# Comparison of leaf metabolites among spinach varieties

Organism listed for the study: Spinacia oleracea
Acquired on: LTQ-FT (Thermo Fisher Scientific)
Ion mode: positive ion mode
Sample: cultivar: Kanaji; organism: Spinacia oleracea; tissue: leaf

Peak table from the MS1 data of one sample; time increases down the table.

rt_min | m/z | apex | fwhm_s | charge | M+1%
4.22 | 405.210 | 1.3e4 | 155 | - | -
4.22 | 539.626 | 1.2e4 | 14 | - | -
4.22 | 359.749 | 1.1e4 | 7 | - | -
4.22 | 394.310 | 6.5e3 | 16 | - | -
4.22 | 377.036 | 4.2e3 | 45 | - | -
4.28 | 810.474 | 7.0e3 | 17 | 2 | 67
4.32 | 984.315 | 9.9e3 | 57 | 1 | 46
4.35 | 235.182 | 2.6e4 | 8 | - | -
4.35 | 117.591 | 3.4e3 | 12 | - | -
4.35 | 309.995 | 2.7e3 | 12 | - | -
4.38 | 1080.555 | 9.2e3 | 41 | - | -
4.38 | 562.270 | 4.8e3 | 17 | - | -
4.41 | 469.355 | 6.3e3 | 14 | - | -
4.41 | 376.017 | 2.4e3 | 12 | - | -
4.44 | 378.028 | 4.1e4 | 34 | - | -
4.44 | 309.998 | 3.4e4 | 71 | - | -
4.44 | 188.019 | 1.8e4 | 12 | - | -
4.44 | 189.018 | 1.6e4 | 34 | - | -
4.44 | 610.267 | 1.5e4 | 22 | - | -
4.44 | 810.849 | 1.4e4 | 17 | - | -
4.44 | 376.023 | 1.0e4 | 17 | - | -
4.44 | 751.071 | 9.1e3 | 71 | - | -
4.44 | 609.312 | 8.3e3 | 67 | - | -
4.44 | 811.453 | 7.3e3 | 18 | - | -
4.44 | 405.216 | 4.1e3 | 60 | - | -
4.47 | 547.935 | 9.6e3 | 72 | - | -
4.47 | 541.290 | 3.9e3 | 33 | - | -
4.50 | 405.461 | 9.2e3 | 46 | - | -
4.50 | 405.218 | 6.1e3 | 43 | - | -
4.55 | 188.020 | 1.3e4 | 26 | - | -
4.55 | 359.748 | 8.1e3 | 43 | - | -
4.55 | 405.448 | 6.9e3 | 76 | - | -
4.55 | 117.589 | 3.4e3 | 26 | - | -
4.64 | 359.753 | 7.4e3 | 9 | - | -
4.64 | 540.934 | 6.8e3 | 7 | - | -
4.64 | 309.004 | 5.5e3 | 7 | - | -
4.64 | 359.740 | 5.0e3 | 7 | - | -
4.67 | 382.039 | 2.9e3 | 19 | - | -
4.71 | 579.271 | 6.8e3 | 24 | - | -
4.71 | 1254.534 | 4.2e3 | 10 | - | -
4.78 | 379.033 | 4.3e3 | 31 | - | -
4.84 | 382.029 | 1.7e4 | 10 | - | -
4.84 | 986.311 | 1.3e4 | 92 | - | -
4.84 | 984.315 | 1.1e4 | 90 | - | -
4.84 | 394.319 | 7.7e3 | 20 | - | -
4.84 | 1139.657 | 6.8e3 | 45 | - | -
4.84 | 1219.563 | 6.2e3 | 33 | - | -
4.84 | 305.143 | 4.5e3 | 12 | - | -
4.84 | 541.270 | 4.1e3 | 17 | - | -
4.84 | 376.014 | 3.9e3 | 7 | - | -
4.84 | 1101.642 | 3.8e3 | 21 | - | -
4.84 | 610.314 | 2.9e3 | 16 | - | -
4.87 | 541.282 | 2.6e4 | 113 | - | -
4.87 | 188.019 | 1.9e4 | 21 | - | -
4.87 | 189.018 | 1.3e4 | 22 | - | -
4.87 | 612.209 | 1.1e4 | 93 | - | -
4.87 | 117.590 | 7.2e3 | 26 | - | -
4.87 | 1362.271 | 5.8e3 | 9 | - | -
4.90 | 308.001 | 4.7e4 | 110 | - | -
4.90 | 376.031 | 4.6e4 | 85 | - | -
4.90 | 570.326 | 3.9e4 | 113 | 1 | 30
4.90 | 810.348 | 1.8e4 | 19 | - | -
4.90 | 311.995 | 1.5e4 | 97 | - | -
4.90 | 304.637 | 1.1e4 | 31 | - | -
4.90 | 609.242 | 1.0e4 | 35 | - | -
4.90 | 562.838 | 9.9e3 | 41 | - | -
4.90 | 378.020 | 8.4e3 | 28 | - | -
4.96 | 539.625 | 8.0e3 | 36 | - | -
4.96 | 269.811 | 7.2e3 | 17 | - | -
4.96 | 359.743 | 6.4e3 | 33 | - | -
4.96 | 570.836 | 3.6e3 | 12 | - | -
4.96 | 405.190 | 2.4e3 | 28 | - | -
5.04 | 379.046 | 4.6e3 | 26 | - | -
5.04 | 304.650 | 2.2e3 | 16 | - | -
5.07 | 469.354 | 6.4e3 | 31 | - | -
5.07 | 540.955 | 5.7e3 | 14 | - | -
5.10 | 405.461 | 9.5e3 | 42 | - | -
5.10 | 811.453 | 5.9e3 | 33 | - | -
5.10 | 377.035 | 4.0e3 | 16 | - | -
5.14 | 810.936 | 3.8e4 | 78 | 1 | 13
5.14 | 541.286 | 2.0e4 | 17 | - | -
5.14 | 812.421 | 1.9e4 | 80 | - | -
5.14 | 415.700 | 8.7e3 | 14 | - | -
5.14 | 553.251 | 7.3e3 | 20 | - | -
5.14 | 810.469 | 6.1e3 | 33 | - | -
5.14 | 405.453 | 5.8e3 | 63 | - | -
5.14 | 405.215 | 3.9e3 | 40 | - | -
5.14 | 307.996 | 3.5e3 | 22 | - | -
5.14 | 405.467 | 3.2e3 | 26 | - | -
5.17 | 1081.223 | 5.6e3 | 10 | - | -
5.20 | 309.998 | 3.3e4 | 48 | - | -
5.20 | 189.018 | 1.8e4 | 17 | - | -
5.20 | 415.449 | 1.5e4 | 54 | - | -
5.20 | 609.243 | 1.1e4 | 12 | - | -
5.20 | 1080.555 | 8.9e3 | 85 | - | -
5.20 | 819.416 | 8.0e3 | 81 | - | -
5.20 | 117.590 | 7.9e3 | 12 | - | -
5.20 | 1219.567 | 5.5e3 | 10 | - | -
5.20 | 305.143 | 4.7e3 | 12 | - | -
5.24 | 415.198 | 1.9e4 | 51 | - | -
5.24 | 188.019 | 1.7e4 | 22 | - | -
5.24 | 394.328 | 6.7e3 | 14 | - | -
5.24 | 469.354 | 6.1e3 | 34 | - | -
5.30 | 236.177 | 4.8e3 | 59 | - | -
5.33 | 188.019 | 1.8e4 | 42 | - | -
5.33 | 553.931 | 1.7e4 | 87 | - | -
5.33 | 304.637 | 1.3e4 | 18 | - | -
5.33 | 607.266 | 1.3e4 | 110 | - | -
5.33 | 562.337 | 1.2e4 | 53 | - | -
5.33 | 359.750 | 9.2e3 | 42 | - | -
5.40 | 308.001 | 3.7e4 | 16 | 1 | 21
5.40 | 377.035 | 6.1e3 | 42 | - | -
5.43 | 541.614 | 1.0e4 | 31 | - | -
5.43 | 405.217 | 4.5e3 | 38 | - | -
5.47 | 117.590 | 7.4e3 | 29 | - | -
5.47 | 553.270 | 4.2e3 | 14 | - | -
5.51 | 548.269 | 1.1e4 | 30 | - | -
5.51 | 811.903 | 7.5e3 | 12 | - | -
5.51 | 540.933 | 6.0e3 | 71 | - | -
5.51 | 394.338 | 4.8e3 | 19 | - | -
5.54 | 382.036 | 4.1e3 | 18 | - | -
5.57 | 305.143 | 6.7e3 | 19 | - | -
5.57 | 757.061 | 5.5e3 | 33 | - | -
5.60 | 189.018 | 9.4e3 | 14 | - | -
5.63 | 188.021 | 5.9e3 | 7 | - | -
5.63 | 608.266 | 3.6e3 | 14 | - | -
5.71 | 810.433 | 3.2e4 | 33 | - | -
5.71 | 1080.889 | 9.2e3 | 31 | - | -
5.77 | 378.028 | 3.4e4 | 29 | 1 | 22
5.77 | 405.461 | 1.2e4 | 25 | - | -
5.77 | 269.814 | 1.2e4 | 36 | - | -
5.77 | 359.750 | 1.0e4 | 31 | - | -
5.77 | 269.809 | 9.4e3 | 20 | - | -
5.77 | 359.745 | 8.7e3 | 25 | - | -
5.77 | 553.584 | 5.8e3 | 24 | - | -
5.77 | 611.271 | 4.7e3 | 55 | - | -
5.80 | 751.070 | 1.0e4 | 45 | - | -
5.83 | 304.637 | 1.4e4 | 38 | - | -
5.83 | 547.935 | 9.9e3 | 34 | - | -
5.83 | 1361.266 | 8.6e3 | 25 | - | -
5.86 | 376.031 | 4.1e4 | 22 | - | -
5.86 | 308.001 | 4.1e4 | 24 | - | -
5.86 | 189.018 | 1.5e4 | 32 | - | -
5.89 | 117.590 | 6.0e3 | 14 | - | -
5.89 | 641.272 | 4.8e3 | 12 | - | -
5.93 | 1080.222 | 5.2e3 | 14 | - | -
5.97 | 609.243 | 1.0e4 | 47 | - | -
6.00 | 920.495 | 5.0e3 | 21 | - | -
6.00 | 378.058 | 3.2e3 | 20 | - | -
6.03 | 1081.224 | 6.5e3 | 21 | - | -
6.06 | 415.198 | 2.2e4 | 10 | - | -
6.06 | 188.020 | 1.7e4 | 33 | - | -
6.06 | 812.921 | 8.2e3 | 7 | - | -
6.06 | 304.646 | 6.9e3 | 11 | - | -
6.06 | 811.454 | 5.9e3 | 17 | - | -
6.06 | 579.273 | 5.3e3 | 17 | - | -
6.06 | 405.215 | 4.5e3 | 34 | - | -
6.12 | 309.998 | 2.4e4 | 10 | - | -
6.12 | 394.325 | 5.0e3 | 12 | - | -
6.43 | 505.176 | 3.2e4 | 20 | - | -
6.50 | 378.035 | 4.3e4 | 10 | - | -
6.50 | 685.214 | 1.3e4 | 15 | - | -
6.54 | 504.192 | 4.6e4 | 12 | - | -
6.54 | 1369.465 | 3.7e4 | 12 | 1 | 60
6.54 | 523.186 | 2.9e4 | 14 | - | -
6.54 | 847.292 | 1.4e4 | 11 | - | -
6.57 | 702.239 | 1.1e4 | 15 | - | -
6.63 | 287.123 | 4.5e4 | 5 | - | -
6.66 | 381.071 | 3.3e4 | 30 | - | -
6.66 | 864.318 | 2.4e4 | 12 | - | -
6.66 | 168.065 | 1.6e4 | 12 | - | -
6.69 | 885.247 | 2.9e4 | 13 | - | -
6.69 | 235.165 | 2.4e4 | 10 | - | -
6.69 | 249.206 | 2.2e4 | 8 | - | -
6.69 | 376.029 | 1.1e4 | 17 | - | -
6.73 | 242.087 | 3.9e4 | 10 | - | -
6.73 | 703.269 | 3.7e4 | 15 | - | -
6.73 | 495.114 | 3.4e4 | 15 | - | -
6.73 | 725.190 | 2.0e4 | 12 | - | -
6.73 | 360.142 | 1.7e4 | 19 | - | -
6.73 | 378.027 | 1.1e4 | 13 | - | -
6.73 | 263.013 | 1.0e4 | 10 | - | -
6.76 | 493.117 | 2.8e4 | 13 | - | -
6.79 | 255.097 | 3.0e4 | 8 | - | -
6.79 | 383.077 | 2.2e4 | 7 | - | -
6.82 | 490.176 | 3.1e4 | 21 | - | -
6.94 | 394.330 | 2.9e4 | 14 | - | -
6.97 | 379.038 | 1.8e4 | 37 | - | -
7.00 | 222.060 | 4.1e4 | 5 | - | -
7.00 | 366.284 | 2.8e4 | 12 | - | -
7.03 | 380.032 | 4.2e4 | 29 | - | -
7.05 | 251.067 | 1.6e4 | 8 | - | -
7.05 | 376.029 | 1.6e4 | 135 | - | -
7.08 | 564.176 | 2.4e4 | 7 | - | -
7.11 | 723.194 | 3.1e4 | 16 | - | -
7.11 | 382.082 | 2.2e4 | 26 | - | -
7.11 | 249.206 | 2.1e4 | 12 | - | -
7.11 | 381.070 | 1.6e4 | 19 | - | -
7.14 | 380.032 | 3.2e4 | 11 | - | -
7.18 | 495.114 | 3.0e4 | 13 | - | -
7.18 | 493.116 | 3.0e4 | 17 | - | -
7.18 | 702.266 | 1.9e4 | 9 | - | -
7.18 | 361.153 | 1.7e4 | 16 | - | -
7.21 | 249.206 | 2.6e4 | 14 | - | -
7.23 | 266.232 | 1.8e4 | 28 | - | -
7.29 | 342.085 | 4.2e4 | 5 | - | -
7.32 | 236.183 | 1.8e4 | 25 | - | -
7.34 | 380.032 | 3.8e4 | 14 | - | -
7.34 | 191.085 | 3.4e4 | 16 | - | -
7.34 | 377.041 | 2.9e4 | 58 | - | -
7.37 | 402.087 | 3.9e4 | 9 | - | -
7.37 | 573.105 | 3.4e4 | 36 | - | -
7.37 | 223.453 | 1.3e4 | 16 | - | -
7.41 | 379.037 | 1.7e4 | 7 | - | -
7.41 | 394.327 | 1.7e4 | 15 | - | -
7.44 | 807.060 | 3.0e4 | 24 | - | -
7.46 | 500.047 | 4.4e4 | 18 | 2 | 40
7.46 | 552.176 | 4.0e4 | 42 | - | -
7.46 | 404.034 | 3.1e4 | 21 | - | -
7.46 | 210.054 | 5.8e3 | 12 | - | -
7.49 | 599.057 | 3.4e4 | 21 | - | -
7.49 | 596.060 | 2.6e4 | 17 | - | -
7.49 | 210.058 | 1.7e4 | 23 | - | -
7.49 | 786.140 | 1.6e4 | 10 | - | -
7.49 | 791.084 | 1.3e4 | 22 | - | -
7.52 | 308.021 | 2.8e4 | 22 | - | -
7.52 | 438.980 | 1.6e4 | 20 | - | -
7.52 | 810.377 | 8.7e3 | 28 | - | -
7.55 | 702.264 | 1.7e4 | 7 | - | -
7.55 | 810.397 | 1.2e4 | 20 | - | -
7.57 | 596.563 | 1.7e4 | 9 | - | -
7.57 | 115.086 | 1.3e4 | 16 | - | -
7.57 | 198.185 | 1.1e4 | 18 | - | -
7.57 | 609.259 | 1.0e4 | 26 | - | -
7.60 | 615.034 | 3.7e4 | 31 | - | -
7.64 | 479.079 | 2.0e4 | 28 | - | -
7.64 | 394.343 | 1.2e4 | 19 | - | -
7.67 | 765.122 | 1.4e4 | 12 | - | -
7.67 | 360.154 | 8.1e3 | 19 | - | -
7.70 | 210.062 | 1.1e4 | 17 | - | -
7.70 | 522.202 | 9.0e3 | 14 | - | -
7.70 | 304.639 | 6.6e3 | 14 | - | -
7.72 | 266.232 | 2.6e4 | 22 | - | -
7.75 | 231.993 | 9.0e3 | 18 | - | -
7.78 | 377.041 | 2.9e4 | 17 | - | -
7.78 | 360.142 | 7.8e3 | 40 | - | -
7.81 | 249.206 | 2.2e4 | 14 | - | -
7.83 | 394.346 | 1.2e4 | 22 | - | -
7.91 | 557.029 | 7.6e3 | 11 | - | -
7.91 | 407.030 | 5.8e3 | 9 | - | -
7.93 | 266.232 | 3.8e4 | 42 | - | -
7.93 | 377.041 | 2.6e4 | 14 | - | -
7.96 | 379.038 | 1.7e4 | 7 | - | -
7.96 | 168.065 | 8.0e3 | 20 | - | -
8.04 | 493.116 | 2.3e4 | 22 | - | -
8.04 | 224.185 | 1.1e4 | 42 | - | -
8.04 | 195.087 | 9.3e3 | 19 | - | -
8.07 | 249.206 | 2.3e4 | 27 | - | -
8.07 | 188.019 | 7.0e3 | 39 | - | -
8.12 | 497.111 | 9.3e3 | 69 | - | -
8.12 | 378.042 | 5.6e3 | 24 | - | -
8.15 | 159.112 | 1.3e4 | 5 | - | -
8.15 | 143.118 | 9.3e3 | 19 | - | -
8.15 | 304.640 | 7.4e3 | 32 | - | -
8.17 | 375.998 | 3.7e3 | 16 | - | -
8.23 | 204.086 | 1.2e4 | 36 | - | -
8.23 | 164.074 | 8.4e3 | 31 | - | -
8.26 | 810.898 | 1.0e4 | 13 | - | -
8.26 | 382.029 | 5.3e3 | 11 | - | -
8.29 | 168.065 | 8.5e3 | 19 | - | -
8.29 | 380.037 | 4.7e3 | 17 | - | -
8.36 | 380.032 | 4.5e4 | 47 | - | -
8.36 | 236.184 | 1.7e4 | 84 | - | -
8.36 | 391.284 | 1.4e4 | 89 | - | -
8.36 | 294.264 | 1.2e4 | 35 | - | -
8.40 | 609.261 | 1.3e4 | 128 | - | -
8.40 | 810.398 | 1.1e4 | 47 | - | -
8.43 | 249.206 | 1.8e4 | 12 | - | -
8.43 | 810.934 | 6.3e3 | 27 | - | -
8.46 | 143.118 | 8.0e3 | 31 | - | -
8.46 | 366.284 | 6.6e3 | 17 | - | -
8.49 | 377.041 | 2.7e4 | 10 | - | -
8.49 | 381.079 | 2.2e4 | 29 | - | -
8.49 | 159.112 | 1.8e4 | 14 | - | -
8.49 | 224.185 | 1.1e4 | 26 | - | -
8.49 | 195.087 | 9.3e3 | 41 | - | -
8.49 | 460.202 | 8.1e3 | 24 | - | -
8.52 | 379.038 | 1.9e4 | 43 | - | -
8.52 | 610.211 | 7.4e3 | 62 | - | -
8.56 | 159.113 | 1.7e4 | 16 | - | -
8.56 | 235.165 | 8.8e3 | 38 | - | -
8.59 | 287.162 | 5.2e3 | 29 | - | -
8.59 | 609.299 | 3.2e3 | 18 | - | -
8.63 | 266.232 | 3.4e4 | 22 | - | -
8.63 | 493.116 | 2.9e4 | 111 | - | -
8.63 | 308.091 | 1.7e4 | 26 | - | -
8.63 | 352.259 | 1.0e4 | 22 | - | -
8.63 | 551.350 | 7.7e3 | 10 | - | -
8.66 | 377.041 | 2.6e4 | 22 | - | -
8.66 | 249.206 | 1.9e4 | 11 | - | -
8.66 | 609.265 | 1.2e4 | 14 | - | -
8.69 | 360.150 | 4.4e4 | 54 | - | -
8.72 | 204.086 | 1.4e4 | 14 | - | -
8.72 | 168.065 | 8.7e3 | 22 | - | -
8.75 | 380.032 | 4.1e4 | 22 | - | -
8.75 | 495.114 | 2.8e4 | 65 | 1 | 25
8.75 | 324.207 | 9.7e3 | 93 | - | -
8.75 | 188.019 | 6.2e3 | 25 | - | -
8.79 | 308.091 | 2.2e4 | 10 | - | -
8.79 | 304.641 | 6.6e3 | 35 | - | -
8.82 | 182.081 | 1.3e4 | 12 | - | -
8.82 | 376.042 | 1.3e4 | 8 | - | -
8.82 | 210.061 | 1.2e4 | 36 | - | -
8.82 | 207.159 | 6.7e3 | 30 | - | -
8.85 | 266.232 | 3.9e4 | 80 | - | -
8.85 | 294.264 | 1.6e4 | 24 | - | -
8.85 | 223.107 | 7.9e3 | 14 | - | -
8.85 | 610.264 | 5.7e3 | 16 | - | -
8.89 | 377.041 | 2.8e4 | 7 | - | -
8.89 | 810.377 | 1.3e4 | 114 | - | -
8.89 | 224.185 | 1.2e4 | 30 | - | -
8.92 | 230.990 | 1.0e4 | 25 | - | -
8.92 | 494.119 | 7.1e3 | 12 | - | -
8.92 | 392.287 | 5.6e3 | 17 | - | -
8.95 | 223.107 | 1.0e4 | 8 | - | -
9.02 | 391.283 | 1.0e4 | 8 | - | -
9.05 | 524.197 | 2.3e4 | 47 | - | -
9.05 | 249.206 | 1.7e4 | 13 | - | -
9.08 | 377.041 | 2.3e4 | 13 | - | -
9.08 | 223.107 | 1.5e4 | 35 | - | -
9.08 | 609.265 | 1.1e4 | 42 | - | -
9.08 | 204.086 | 9.3e3 | 20 | - | -
9.08 | 612.207 | 8.7e3 | 54 | - | -
9.08 | 188.019 | 4.8e3 | 21 | - | -
9.11 | 495.114 | 2.4e4 | 66 | - | -
9.11 | 540.611 | 2.4e4 | 112 | - | -
9.11 | 218.065 | 8.7e3 | 33 | - | -
9.11 | 785.311 | 6.4e3 | 28 | - | -
9.14 | 380.023 | 4.4e3 | 42 | - | -
9.17 | 143.118 | 7.8e3 | 23 | - | -
9.24 | 377.041 | 2.4e4 | 16 | - | -
9.24 | 391.284 | 1.6e4 | 28 | - | -
9.27 | 249.206 | 1.8e4 | 13 | - | -
9.27 | 287.161 | 5.0e3 | 20 | - | -
9.30 | 218.066 | 1.3e4 | 13 | - | -
9.30 | 376.029 | 1.1e4 | 9 | - | -
9.30 | 551.351 | 8.9e3 | 46 | - | -
9.30 | 177.039 | 7.8e3 | 29 | - | -
9.47 | 294.263 | 1.2e4 | 13 | - | -
9.47 | 143.118 | 9.3e3 | 25 | - | -
9.49 | 236.184 | 1.5e4 | 8 | - | -
9.49 | 376.042 | 1.1e4 | 17 | - | -
9.49 | 359.745 | 6.3e3 | 17 | - | -
9.52 | 394.337 | 6.3e3 | 23 | - | -
9.52 | 378.043 | 4.0e3 | 34 | - | -
9.55 | 182.081 | 1.6e4 | 10 | - | -
9.55 | 1119.723 | 1.3e4 | 94 | - | -
9.58 | 376.029 | 1.6e4 | 81 | - | -
9.58 | 1139.648 | 9.8e3 | 32 | - | -
9.58 | 188.019 | 6.9e3 | 23 | - | -
9.58 | 539.625 | 6.8e3 | 23 | - | -
9.61 | 249.206 | 1.9e4 | 15 | - | -
9.61 | 352.259 | 8.1e3 | 47 | - | -
9.61 | 379.031 | 3.4e3 | 15 | - | -
9.64 | 391.284 | 1.2e4 | 23 | - | -
9.64 | 204.086 | 1.1e4 | 25 | - | -
9.64 | 812.420 | 4.7e3 | 17 | - | -
9.68 | 810.398 | 1.6e4 | 43 | 2 | 76
9.68 | 294.264 | 1.2e4 | 25 | - | -
9.68 | 818.411 | 7.3e3 | 27 | - | -
9.71 | 811.380 | 6.4e3 | 63 | - | -
9.77 | 1140.652 | 7.1e3 | 28 | - | -
9.80 | 267.236 | 4.6e3 | 12 | - | -
9.86 | 249.206 | 1.7e4 | 13 | - | -
9.86 | 469.353 | 1.2e4 | 25 | - | -
9.86 | 497.110 | 6.5e3 | 25 | - | -
9.91 | 382.029 | 6.6e3 | 33 | - | -
9.96 | 394.320 | 1.8e4 | 14 | - | -
9.96 | 609.300 | 6.8e3 | 54 | - | -
10.02 | 380.032 | 4.1e4 | 27 | 1 | 23
10.02 | 204.086 | 8.8e3 | 32 | - | -
10.02 | 188.018 | 4.6e3 | 21 | - | -
10.04 | 223.107 | 2.0e4 | 10 | - | -
10.04 | 210.058 | 1.7e4 | 7 | - | -
10.04 | 235.182 | 1.2e4 | 14 | - | -
10.04 | 207.159 | 6.4e3 | 32 | - | -
10.07 | 423.017 | 4.5e4 | 7 | - | -
10.07 | 599.057 | 3.9e4 | 9 | - | -
10.07 | 193.033 | 2.5e4 | 6 | - | -
10.07 | 210.059 | 2.4e4 | 9 | - | -
10.07 | 1102.698 | 1.6e4 | 19 | - | -
10.10 | 807.061 | 4.4e4 | 9 | - | -
10.10 | 308.021 | 3.7e4 | 9 | - | -
10.10 | 906.427 | 1.1e4 | 14 | 2 | 107
10.14 | 223.108 | 2.2e4 | 21 | - | -
10.14 | 198.075 | 9.9e3 | 8 | - | -
10.17 | 210.061 | 4.4e4 | 11 | - | -
10.17 | 182.081 | 3.4e4 | 24 | - | -
10.17 | 236.183 | 1.5e4 | 11 | - | -
10.17 | 810.433 | 6.2e3 | 9 | - | -
